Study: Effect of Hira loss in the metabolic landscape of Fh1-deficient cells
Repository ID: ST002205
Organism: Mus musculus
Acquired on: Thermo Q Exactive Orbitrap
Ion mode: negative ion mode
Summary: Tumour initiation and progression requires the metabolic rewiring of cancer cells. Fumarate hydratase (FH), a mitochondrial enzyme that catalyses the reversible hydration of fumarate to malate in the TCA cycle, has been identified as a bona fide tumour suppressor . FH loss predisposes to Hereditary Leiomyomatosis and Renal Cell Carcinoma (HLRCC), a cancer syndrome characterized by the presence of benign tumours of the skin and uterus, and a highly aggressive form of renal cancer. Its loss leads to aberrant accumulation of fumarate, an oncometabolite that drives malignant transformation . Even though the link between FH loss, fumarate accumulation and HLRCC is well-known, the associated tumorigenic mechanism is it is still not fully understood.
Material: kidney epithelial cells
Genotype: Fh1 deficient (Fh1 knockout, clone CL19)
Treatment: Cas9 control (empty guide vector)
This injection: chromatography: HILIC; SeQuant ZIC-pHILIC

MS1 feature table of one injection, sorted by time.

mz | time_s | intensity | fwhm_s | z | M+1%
397.005 | 597 | 3.8e5 | 19 | - | -
168.043 | 597 | 3.1e5 | 27 | - | -
178.816 | 597 | 1.8e5 | 27 | - | -
334.106 | 597 | 1.6e5 | 16 | - | -
193.036 | 597 | 9.9e4 | 20 | - | -
117.056 | 597 | 7.4e4 | 28 | - | -
305.012 | 598 | 4.6e5 | 14 | - | -
268.740 | 598 | 2.0e5 | 25 | - | -
219.172 | 598 | 2.0e5 | 9 | - | -
155.072 | 598 | 9.6e4 | 29 | - | -
325.126 | 599 | 6.2e5 | 5 | - | -
168.050 | 599 | 5.3e5 | 78 | - | -
132.868 | 599 | 4.1e5 | 7 | - | -
318.097 | 599 | 3.3e5 | 7 | - | -
134.865 | 599 | 2.2e5 | 5 | - | -
217.049 | 599 | 2.2e5 | 3 | - | -
377.087 | 599 | 1.7e5 | 7 | - | -
178.844 | 599 | 1.4e5 | 12 | - | -
176.844 | 599 | 1.4e5 | 10 | - | -
180.841 | 599 | 1.1e5 | 8 | - | -
335.096 | 599 | 9.0e4 | 5 | - | -
136.863 | 599 | 8.9e4 | 8 | - | -
166.046 | 599 | 7.2e4 | 10 | - | -
219.165 | 600 | 9.2e4 | 14 | - | -
808.121 | 602 | 2.0e5 | 13 | 1 | 29
403.557 | 603 | 3.1e5 | 10 | 2 | 33
266.741 | 603 | 1.7e5 | 25 | - | -
412.075 | 603 | 7.9e4 | 20 | - | -
272.884 | 603 | 7.5e4 | 13 | - | -
311.101 | 603 | 7.1e4 | 7 | - | -
84.009 | 604 | 7.0e5 | 28 | - | -
292.017 | 604 | 2.7e5 | 9 | - | -
206.047 | 604 | 1.7e5 | 14 | - | -
176.817 | 604 | 1.2e5 | 26 | - | -
258.922 | 604 | 8.2e4 | 22 | - | -
173.958 | 605 | 3.2e5 | 10 | - | -
95.980 | 605 | 2.7e5 | 135 | - | -
174.955 | 605 | 1.9e5 | 8 | - | -
176.057 | 605 | 1.0e5 | 25 | - | -
154.948 | 606 | 4.7e5 | 10 | - | -
181.072 | 606 | 4.0e5 | 20 | - | -
235.954 | 606 | 3.8e5 | 20 | - | -
170.046 | 606 | 1.9e5 | 10 | - | -
247.990 | 606 | 1.6e5 | 7 | - | -
312.973 | 606 | 1.3e5 | 22 | - | -
142.917 | 606 | 1.2e5 | 17 | - | -
172.062 | 606 | 1.0e5 | 20 | - | -
272.115 | 606 | 9.6e4 | 27 | - | -
250.037 | 606 | 8.1e4 | 8 | - | -
194.906 | 607 | 6.1e5 | 21 | - | -
208.935 | 607 | 5.6e5 | 15 | - | -
154.037 | 607 | 4.6e5 | 24 | - | -
216.088 | 607 | 4.4e5 | 27 | - | -
78.919 | 607 | 4.4e5 | 23 | - | -
265.149 | 607 | 4.1e5 | 25 | - | -
227.093 | 607 | 3.9e5 | 28 | - | -
328.028 | 607 | 3.6e5 | 17 | - | -
76.970 | 607 | 3.3e5 | 182 | - | -
254.883 | 607 | 3.0e5 | 22 | - | -
252.885 | 607 | 3.0e5 | 21 | - | -
215.093 | 607 | 2.7e5 | 27 | - | -
210.932 | 607 | 2.5e5 | 14 | - | -
220.029 | 607 | 2.3e5 | 9 | - | -
444.200 | 607 | 2.2e5 | 20 | - | -
127.077 | 607 | 2.1e5 | 234 | - | -
343.064 | 607 | 2.0e5 | 14 | - | -
96.977 | 607 | 1.9e5 | 125 | - | -
313.932 | 607 | 1.6e5 | 19 | - | -
286.913 | 607 | 1.5e5 | 8 | - | -
377.143 | 607 | 1.4e5 | 21 | - | -
140.920 | 607 | 1.3e5 | 21 | - | -
411.091 | 607 | 1.1e5 | 15 | - | -
194.119 | 607 | 1.1e5 | 23 | - | -
137.987 | 607 | 1.1e5 | 29 | - | -
186.077 | 607 | 9.6e4 | 26 | - | -
363.024 | 607 | 9.6e4 | 24 | - | -
233.925 | 607 | 8.4e4 | 17 | - | -
419.012 | 607 | 7.5e4 | 8 | - | -
124.992 | 607 | 7.5e4 | 22 | - | -
406.005 | 607 | 7.0e4 | 9 | - | -
199.062 | 608 | 5.6e5 | 78 | 1 | 12
201.077 | 608 | 4.9e5 | 27 | - | -
164.036 | 608 | 4.6e5 | 15 | - | -
80.917 | 608 | 4.3e5 | 24 | - | -
241.072 | 608 | 3.4e5 | 36 | 1 | 20
244.120 | 608 | 2.3e5 | 31 | - | -
310.054 | 608 | 2.1e5 | 10 | - | -
238.128 | 608 | 2.0e5 | 21 | - | -
226.109 | 608 | 1.9e5 | 26 | - | -
183.083 | 608 | 1.8e5 | 22 | - | -
196.055 | 608 | 1.7e5 | 23 | - | -
181.062 | 608 | 1.5e5 | 26 | - | -
199.098 | 608 | 1.5e5 | 39 | - | -
155.035 | 608 | 1.5e5 | 29 | - | -
342.135 | 608 | 1.4e5 | 31 | - | -
155.002 | 608 | 1.4e5 | 29 | - | -
127.026 | 608 | 1.1e5 | 10 | - | -
255.088 | 608 | 1.1e5 | 16 | - | -
299.026 | 608 | 1.0e5 | 10 | - | -
174.077 | 608 | 1.0e5 | 28 | - | -
307.167 | 608 | 1.0e5 | 36 | - | -
126.056 | 608 | 1.0e5 | 30 | - | -
120.046 | 608 | 9.7e4 | 20 | - | -
261.114 | 608 | 9.6e4 | 30 | - | -
154.052 | 608 | 8.3e4 | 21 | - | -
261.056 | 608 | 8.1e4 | 20 | - | -
123.020 | 608 | 8.0e4 | 38 | - | -
196.098 | 608 | 7.9e4 | 24 | - | -
248.033 | 608 | 7.1e4 | 15 | - | -
239.141 | 610 | 9.4e5 | 169 | 1 | 16
159.066 | 610 | 4.7e5 | 26 | - | -
293.080 | 610 | 2.5e5 | 10 | - | -
104.031 | 610 | 2.4e5 | 7 | - | -
175.061 | 610 | 2.4e5 | 16 | - | -
135.030 | 610 | 2.3e5 | 27 | - | -
141.003 | 610 | 2.1e5 | 23 | - | -
170.083 | 610 | 2.0e5 | 28 | - | -
245.067 | 610 | 1.7e5 | 50 | - | -
254.104 | 610 | 1.6e5 | 39 | - | -
217.072 | 610 | 1.6e5 | 30 | - | -
174.947 | 610 | 1.3e5 | 30 | - | -
102.020 | 610 | 1.2e5 | 13 | - | -
188.093 | 610 | 1.2e5 | 17 | - | -
362.104 | 610 | 1.2e5 | 35 | - | -
262.145 | 610 | 1.1e5 | 28 | - | -
134.047 | 610 | 9.1e4 | 13 | - | -
79.956 | 610 | 8.7e4 | 29 | - | -
155.060 | 610 | 8.6e4 | 24 | - | -
146.046 | 611 | 7.8e5 | 9 | - | -
279.000 | 611 | 7.6e5 | 13 | - | -
355.979 | 611 | 7.3e5 | 12 | 1 | 15
293.177 | 611 | 7.1e5 | 26 | 1 | 21
187.061 | 611 | 5.7e5 | 154 | - | -
213.078 | 611 | 3.4e5 | 168 | - | -
189.077 | 611 | 2.5e5 | 28 | - | -
203.057 | 611 | 2.2e5 | 32 | - | -
224.093 | 611 | 1.9e5 | 27 | - | -
133.052 | 611 | 1.8e5 | 36 | - | -
111.009 | 611 | 1.6e5 | 37 | - | -
259.991 | 611 | 1.5e5 | 10 | - | -
170.102 | 611 | 1.3e5 | 24 | - | -
223.029 | 611 | 1.2e5 | 95 | - | -
141.092 | 611 | 1.2e5 | 34 | - | -
295.083 | 611 | 1.1e5 | 21 | - | -
180.813 | 611 | 8.6e4 | 23 | - | -
212.057 | 611 | 8.4e4 | 28 | - | -
325.157 | 611 | 8.3e4 | 17 | - | -
132.030 | 611 | 8.3e4 | 21 | - | -
325.185 | 611 | 8.2e4 | 23 | - | -
197.082 | 611 | 7.4e4 | 16 | - | -
260.130 | 611 | 7.0e4 | 17 | - | -
88.004 | 611 | 7.0e4 | 24 | - | -
286.115 | 612 | 6.7e5 | 12 | - | -
185.046 | 612 | 4.0e5 | 38 | - | -
164.002 | 612 | 2.9e5 | 10 | - | -
269.104 | 612 | 2.8e5 | 19 | - | -
285.987 | 612 | 2.6e5 | 10 | - | -
337.968 | 612 | 2.5e5 | 10 | - | -
239.093 | 612 | 2.3e5 | 31 | - | -
225.077 | 612 | 2.0e5 | 27 | - | -
486.247 | 612 | 1.9e5 | 12 | - | -
223.994 | 612 | 1.2e5 | 8 | - | -
174.049 | 612 | 1.1e5 | 19 | - | -
168.067 | 612 | 9.6e4 | 31 | - | -
110.976 | 612 | 8.6e4 | 17 | - | -
200.024 | 612 | 8.5e4 | 6 | - | -
264.109 | 612 | 8.2e4 | 7 | - | -
253.042 | 612 | 7.7e4 | 7 | - | -
136.041 | 612 | 7.1e4 | 34 | - | -
217.064 | 613 | 8.8e5 | 8 | - | -
315.124 | 613 | 5.9e5 | 9 | - | -
232.925 | 613 | 4.5e5 | 19 | - | -
309.110 | 613 | 3.9e5 | 12 | - | -
321.131 | 613 | 3.6e5 | 8 | - | -
294.101 | 613 | 3.4e5 | 9 | - | -
116.929 | 613 | 3.1e5 | 17 | - | -
216.068 | 613 | 2.4e5 | 8 | - | -
105.032 | 613 | 2.1e5 | 9 | - | -
446.153 | 613 | 1.9e5 | 8 | - | -
115.921 | 613 | 1.7e5 | 13 | - | -
211.062 | 613 | 1.7e5 | 35 | - | -
386.183 | 613 | 1.5e5 | 29 | - | -
145.992 | 613 | 1.3e5 | 8 | - | -
293.104 | 613 | 1.0e5 | 7 | - | -
223.134 | 613 | 9.7e4 | 37 | - | -
144.028 | 613 | 9.4e4 | 9 | - | -
442.149 | 613 | 9.4e4 | 6 | - | -
358.085 | 613 | 8.8e4 | 6 | - | -
202.013 | 613 | 7.2e4 | 7 | - | -
279.998 | 614 | 6.5e5 | 12 | - | -
182.013 | 614 | 5.6e5 | 10 | - | -
189.041 | 614 | 4.4e5 | 101 | - | -
104.032 | 614 | 4.1e5 | 9 | - | -
80.965 | 614 | 3.6e5 | 45 | - | -
310.130 | 614 | 2.5e5 | 29 | - | -
280.005 | 614 | 1.9e5 | 12 | - | -
209.078 | 614 | 1.8e5 | 7 | - | -
251.035 | 614 | 1.5e5 | 8 | - | -
270.099 | 614 | 1.3e5 | 28 | - | -
342.084 | 614 | 1.3e5 | 22 | - | -
202.073 | 614 | 1.2e5 | 29 | - | -
195.906 | 614 | 1.2e5 | 23 | - | -
171.030 | 614 | 1.0e5 | 19 | - | -
301.130 | 614 | 9.5e4 | 23 | - | -
241.980 | 614 | 9.4e4 | 8 | - | -
258.099 | 614 | 7.8e4 | 23 | - | -
168.059 | 614 | 7.6e4 | 22 | - | -
284.099 | 615 | 7.7e5 | 10 | - | -
231.088 | 615 | 2.2e5 | 28 | - | -
239.112 | 615 | 1.8e5 | 20 | - | -
331.073 | 615 | 1.4e5 | 27 | - | -
140.011 | 615 | 1.4e5 | 22 | - | -
210.077 | 615 | 1.2e5 | 37 | - | -
257.067 | 615 | 1.2e5 | 29 | - | -
245.104 | 615 | 1.1e5 | 27 | - | -
259.058 | 615 | 8.8e4 | 6 | - | -
198.078 | 615 | 8.0e4 | 21 | - | -
173.001 | 615 | 7.7e4 | 20 | - | -
140.987 | 615 | 7.5e4 | 19 | - | -
136.992 | 617 | 7.5e5 | 29 | - | -
125.900 | 617 | 2.5e5 | 12 | - | -
324.095 | 617 | 1.4e5 | 7 | - | -
277.051 | 617 | 1.2e5 | 16 | - | -
158.054 | 617 | 1.1e5 | 31 | - | -
126.905 | 617 | 1.0e5 | 28 | - | -
88.988 | 617 | 9.5e4 | 21 | - | -
141.056 | 617 | 7.9e4 | 28 | - | -
155.083 | 617 | 7.6e4 | 24 | - | -
85.029 | 618 | 3.6e5 | 40 | - | -
152.003 | 618 | 3.0e5 | 9 | - | -
388.015 | 618 | 2.9e5 | 7 | - | -
296.114 | 618 | 1.9e5 | 58 | - | -
664.120 | 618 | 1.9e5 | 7 | - | -
539.148 | 618 | 1.5e5 | 9 | - | -
175.025 | 618 | 1.3e5 | 31 | - | -
271.083 | 618 | 9.1e4 | 25 | - | -
239.130 | 618 | 7.5e4 | 35 | - | -
201.041 | 619 | 2.4e5 | 65 | - | -
231.051 | 620 | 1.6e5 | 46 | - | -
327.109 | 620 | 9.1e4 | 9 | - | -
328.059 | 621 | 5.6e5 | 35 | - | -
388.002 | 621 | 3.8e5 | 22 | - | -
125.900 | 621 | 2.4e5 | 7 | - | -
444.076 | 621 | 2.4e5 | 14 | - | -
225.100 | 621 | 1.7e5 | 12 | - | -
96.009 | 621 | 1.7e5 | 73 | - | -
379.137 | 621 | 1.3e5 | 18 | - | -
572.234 | 621 | 8.1e4 | 16 | - | -
397.989 | 621 | 7.7e4 | 5 | - | -
446.092 | 622 | 8.1e5 | 18 | 1 | 18
96.970 | 622 | 7.7e5 | 6 | - | -
517.166 | 622 | 3.6e5 | 29 | - | -
386.004 | 622 | 3.5e5 | 24 | - | -
288.066 | 622 | 2.8e5 | 18 | - | -
143.072 | 622 | 2.1e5 | 134 | - | -
653.142 | 622 | 1.8e5 | 9 | - | -
425.137 | 622 | 1.6e5 | 10 | - | -
419.012 | 622 | 1.6e5 | 14 | - | -
406.003 | 622 | 1.5e5 | 9 | - | -
245.078 | 622 | 1.2e5 | 9 | - | -
543.116 | 622 | 1.2e5 | 10 | - | -
76.771 | 622 | 1.0e5 | 22 | - | -
636.146 | 622 | 9.0e4 | 10 | - | -
732.222 | 622 | 8.7e4 | 5 | - | -
246.018 | 622 | 7.9e4 | 16 | - | -
143.045 | 622 | 7.9e4 | 16 | - | -
478.082 | 624 | 1.6e5 | 10 | - | -
461.161 | 624 | 1.5e5 | 34 | - | -
239.060 | 624 | 1.5e5 | 131 | - | -
135.082 | 624 | 1.3e5 | 97 | - | -
240.046 | 624 | 1.1e5 | 6 | - | -
228.100 | 624 | 1.1e5 | 6 | - | -
429.105 | 624 | 1.0e5 | 5 | - | -
73.569 | 624 | 1.0e5 | 6 | - | -
78.959 | 624 | 9.2e4 | 7 | - | -
153.067 | 624 | 8.3e4 | 8 | - | -
154.051 | 624 | 8.2e4 | 13 | - | -
236.031 | 624 | 8.1e4 | 10 | - | -
243.028 | 624 | 7.4e4 | 6 | - | -
144.111 | 625 | 2.0e5 | 131 | - | -
219.171 | 625 | 1.6e5 | 9 | - | -
262.087 | 625 | 1.3e5 | 14 | - | -
260.089 | 625 | 1.1e5 | 16 | - | -
179.046 | 625 | 9.8e4 | 5 | - | -
135.541 | 625 | 8.3e4 | 18 | - | -
315.109 | 625 | 8.3e4 | 24 | - | -
99.022 | 625 | 7.0e4 | 8 | - | -
76.520 | 626 | 1.0e6 | 22 | - | -
129.092 | 626 | 9.8e5 | 98 | - | -
272.090 | 626 | 8.6e5 | 20 | 1 | 11
306.063 | 626 | 7.6e5 | 16 | - | -
84.009 | 626 | 6.9e5 | 6 | - | -
343.995 | 626 | 6.4e5 | 13 | - | -
309.085 | 627 | 1.4e5 | 28 | - | -
146.056 | 627 | 1.0e5 | 9 | - | -
361.103 | 627 | 8.2e4 | 7 | - | -
146.094 | 627 | 8.0e4 | 8 | - | -
153.037 | 628 | 1.8e5 | 12 | - | -
809.157 | 628 | 1.7e5 | 8 | - | -
824.250 | 628 | 1.3e5 | 22 | - | -
335.076 | 628 | 1.2e5 | 8 | - | -
86.025 | 628 | 1.1e5 | 5 | - | -
97.030 | 628 | 1.1e5 | 78 | - | -
135.057 | 628 | 7.7e4 | 14 | - | -
357.134 | 629 | 4.4e5 | 10 | - | -
295.094 | 629 | 3.1e5 | 13 | 1 | 31
129.541 | 629 | 1.2e5 | 6 | - | -
310.078 | 629 | 1.1e5 | 6 | - | -
254.079 | 629 | 1.1e5 | 13 | - | -
99.056 | 629 | 9.0e4 | 7 | - | -
177.034 | 629 | 8.6e4 | 20 | - | -
518.168 | 629 | 8.0e4 | 14 | - | -
73.029 | 630 | 5.0e5 | 80 | - | -
168.028 | 630 | 4.7e5 | 12 | - | -
147.043 | 630 | 3.1e5 | 9 | 1 | 13
260.024 | 630 | 2.3e5 | 10 | - | -
315.082 | 630 | 2.2e5 | 9 | - | -
99.045 | 630 | 1.1e5 | 21 | - | -
194.083 | 630 | 1.0e5 | 36 | - | -
155.108 | 630 | 1.0e5 | 32 | - | -
244.023 | 630 | 7.7e4 | 7 | - | -
397.989 | 632 | 1.7e5 | 9 | - | -
475.113 | 632 | 1.6e5 | 9 | - | -
418.071 | 632 | 1.4e5 | 8 | - | -
329.063 | 632 | 9.3e4 | 12 | - | -
221.151 | 632 | 8.8e4 | 20 | - | -
245.972 | 632 | 8.8e4 | 7 | - | -
320.012 | 633 | 3.6e5 | 16 | - | -
78.959 | 633 | 2.7e5 | 14 | - | -
404.055 | 633 | 2.3e5 | 29 | - | -
188.963 | 633 | 1.8e5 | 12 | - | -
266.940 | 633 | 1.5e5 | 13 | - | -
267.073 | 633 | 1.5e5 | 13 | - | -
539.148 | 633 | 1.4e5 | 22 | - | -
307.115 | 633 | 1.4e5 | 9 | - | -
257.079 | 633 | 1.4e5 | 10 | - | -
107.050 | 633 | 1.2e5 | 16 | - | -
219.165 | 633 | 9.6e4 | 14 | - | -
213.187 | 633 | 9.1e4 | 8 | - | -
110.985 | 634 | 5.7e5 | 12 | - | -
275.089 | 634 | 4.9e5 | 9 | 1 | 16
488.163 | 634 | 4.1e5 | 13 | 1 | 26
635.144 | 634 | 2.9e5 | 28 | - | -
110.000 | 634 | 8.5e4 | 8 | - | -
497.095 | 634 | 7.2e4 | 7 | - | -
343.125 | 634 | 7.1e4 | 8 | - | -
74.025 | 635 | 3.3e5 | 9 | - | -
125.900 | 635 | 2.5e5 | 15 | - | -
99.056 | 635 | 9.5e4 | 19 | - | -
202.073 | 635 | 9.4e4 | 10 | - | -
258.922 | 635 | 9.1e4 | 17 | - | -
188.057 | 636 | 8.8e5 | 9 | 1 | 8
174.089 | 636 | 4.9e5 | 9 | - | -
131.083 | 636 | 3.1e5 | 9 | - | -
538.148 | 636 | 1.2e5 | 8 | - | -
116.035 | 637 | 2.1e5 | 13 | - | -
187.073 | 637 | 1.5e5 | 10 | - | -
232.060 | 637 | 1.2e5 | 7 | - | -
96.970 | 639 | 8.7e5 | 17 | - | -
247.094 | 639 | 3.4e5 | 10 | - | -
199.036 | 639 | 1.1e5 | 9 | - | -
121.041 | 640 | 3.2e5 | 56 | - | -
657.125 | 640 | 7.4e4 | 12 | - | -
99.022 | 640 | 7.3e4 | 13 | - | -
255.088 | 640 | 7.2e4 | 22 | - | -
198.955 | 641 | 1.9e5 | 39 | - | -
80.965 | 642 | 3.5e5 | 53 | - | -
204.052 | 642 | 1.9e5 | 10 | - | -
154.948 | 642 | 1.7e5 | 21 | - | -
262.070 | 642 | 1.4e5 | 8 | - | -
207.103 | 642 | 1.4e5 | 177 | - | -
461.161 | 642 | 1.1e5 | 23 | - | -
173.958 | 642 | 1.1e5 | 17 | - | -
140.011 | 642 | 8.0e4 | 25 | - | -
304.116 | 643 | 6.9e5 | 8 | 1 | 13
194.906 | 643 | 4.3e5 | 22 | - | -
341.110 | 643 | 4.2e5 | 23 | - | -
243.063 | 643 | 3.6e5 | 9 | 1 | 13
252.885 | 643 | 2.5e5 | 15 | - | -
421.036 | 643 | 1.5e5 | 15 | - | -
235.954 | 643 | 1.5e5 | 19 | - | -
265.084 | 643 | 1.4e5 | 9 | - | -
423.034 | 643 | 1.4e5 | 17 | - | -
312.973 | 643 | 1.3e5 | 16 | - | -
208.935 | 643 | 1.1e5 | 9 | - | -
278.001 | 643 | 9.2e4 | 7 | - | -
229.036 | 643 | 7.3e4 | 15 | - | -
142.917 | 643 | 6.9e4 | 17 | - | -
88.040 | 644 | 5.6e5 | 6 | - | -
254.883 | 644 | 2.7e5 | 15 | - | -
74.025 | 644 | 2.7e5 | 8 | - | -
344.006 | 644 | 1.4e5 | 9 | - | -
266.742 | 644 | 1.1e5 | 19 | - | -
350.041 | 644 | 9.6e4 | 12 | - | -
195.906 | 644 | 9.1e4 | 10 | - | -
411.091 | 644 | 8.3e4 | 12 | - | -
232.925 | 645 | 1.5e5 | 20 | - | -
94.993 | 645 | 1.1e5 | 19 | - | -
71.014 | 647 | 1.9e5 | 34 | - | -
383.974 | 647 | 1.6e5 | 8 | - | -
